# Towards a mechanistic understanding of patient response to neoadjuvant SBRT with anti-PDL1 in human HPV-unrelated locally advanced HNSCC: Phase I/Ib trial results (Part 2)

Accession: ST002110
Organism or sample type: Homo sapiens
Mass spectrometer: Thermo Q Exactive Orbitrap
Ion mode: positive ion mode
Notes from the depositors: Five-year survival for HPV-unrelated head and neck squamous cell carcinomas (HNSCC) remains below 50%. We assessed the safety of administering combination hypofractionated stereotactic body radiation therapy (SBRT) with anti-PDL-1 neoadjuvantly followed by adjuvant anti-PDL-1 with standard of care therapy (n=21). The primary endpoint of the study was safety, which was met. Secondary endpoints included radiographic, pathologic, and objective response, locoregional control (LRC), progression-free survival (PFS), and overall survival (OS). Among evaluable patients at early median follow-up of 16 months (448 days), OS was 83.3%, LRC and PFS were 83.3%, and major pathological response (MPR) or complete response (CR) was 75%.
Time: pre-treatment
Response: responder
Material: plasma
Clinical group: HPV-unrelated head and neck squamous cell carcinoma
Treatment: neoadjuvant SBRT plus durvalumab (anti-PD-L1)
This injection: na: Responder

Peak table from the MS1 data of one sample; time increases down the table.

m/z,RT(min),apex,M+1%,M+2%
358.996,1.68,2.5e4,-,-
160.986,1.68,2.4e4,-,-
125.071,1.69,1.1e5,-,-
101.096,1.69,2.7e4,-,-
186.956,1.69,2.3e5,-,-
227.982,1.69,1.0e5,-,-
176.972,1.69,1.0e5,-,-
189.959,1.69,6.1e4,-,-
307.889,1.69,5.3e4,-,-
293.910,1.69,3.0e4,-,-
100.513,1.70,2.5e5,-,-
112.520,1.70,1.8e5,-,-
247.166,1.70,1.6e5,-,-
151.096,1.70,1.5e5,-,-
130.966,1.70,1.3e5,-,-
129.102,1.70,1.0e5,-,-
208.133,1.70,1.0e5,-,-
292.887,1.70,6.0e4,-,-
201.972,1.70,4.4e4,-,-
156.966,1.70,4.1e4,-,-
212.944,1.70,3.7e4,-,-
227.102,1.70,3.6e5,-,-
220.118,1.71,2.5e5,-,-
100.957,1.71,8.9e4,-,-
119.957,1.71,6.6e4,-,-
133.101,1.71,4.5e4,-,-
221.994,1.71,3.9e4,-,-
172.956,1.71,3.9e5,-,-
386.123,1.71,3.8e5,-,-
176.953,1.71,3.7e5,-,-
177.952,1.71,3.6e5,-,-
354.011,1.71,3.5e5,-,-
201.008,1.71,3.1e5,-,-
171.993,1.71,3.0e5,-,-
349.007,1.71,2.9e5,-,-
178.991,1.71,2.7e5,-,-
137.987,1.71,2.6e5,-,-
107.070,1.71,2.5e5,-,-
98.961,1.71,2.4e5,-,-
100.967,1.71,2.2e5,-,-
132.957,1.71,2.1e5,-,-
125.972,1.71,2.1e5,-,-
180.159,1.71,2.0e5,-,-
192.138,1.71,1.9e5,-,-
334.911,1.71,1.9e5,-,-
154.967,1.71,1.9e5,-,-
188.978,1.71,1.6e5,-,-
281.113,1.71,1.6e5,-,-
356.009,1.71,1.5e5,-,-
333.913,1.71,1.5e5,-,-
324.217,1.71,1.5e5,-,-
203.994,1.71,1.4e5,-,-
69.045,1.71,1.4e5,-,-
178.949,1.71,1.4e5,-,-
166.991,1.71,1.1e5,-,-
166.086,1.71,9.9e4,-,-
199.999,1.71,9.5e4,-,-
125.964,1.71,8.9e4,-,-
324.882,1.71,8.8e4,-,-
196.993,1.71,8.1e4,-,-
310.021,1.71,7.5e4,-,-
301.141,1.71,7.1e4,-,-
389.988,1.71,6.7e4,-,-
127.968,1.71,6.5e4,-,-
166.999,1.71,6.1e4,-,-
128.107,1.71,5.9e4,-,-
202.974,1.71,5.8e4,-,-
184.018,1.71,5.5e4,-,-
335.909,1.71,5.5e4,-,-
81.070,1.71,5.5e4,-,-
484.980,1.71,5.2e4,-,-
197.992,1.71,5.1e4,-,-
493.995,1.71,5.1e4,-,-
325.881,1.71,4.8e4,-,-
312.019,1.71,3.5e4,-,-
117.091,1.72,3.9e5,-,-
150.128,1.72,3.3e5,-,-
148.953,1.72,2.8e5,-,-
147.977,1.72,2.2e5,-,-
126.091,1.72,2.1e5,-,-
150.996,1.72,1.8e5,-,-
111.984,1.72,1.8e5,-,-
169.977,1.72,1.6e5,-,-
98.014,1.72,1.5e5,-,-
150.951,1.72,1.4e5,-,-
131.962,1.72,1.4e5,-,-
149.988,1.72,1.2e5,-,-
165.031,1.72,1.0e5,-,-
136.112,1.72,8.9e4,-,-
99.014,1.72,7.1e4,-,-
255.231,1.72,7.1e4,-,-
113.518,1.72,6.9e4,-,-
331.914,1.72,6.9e4,-,-
139.075,1.72,6.5e4,-,-
155.994,1.72,6.2e4,-,-
151.112,1.72,5.4e4,-,-
332.916,1.72,5.0e4,-,-
155.070,1.72,3.6e4,-,-
239.148,1.72,3.5e5,-,-
165.983,1.72,1.7e5,-,-
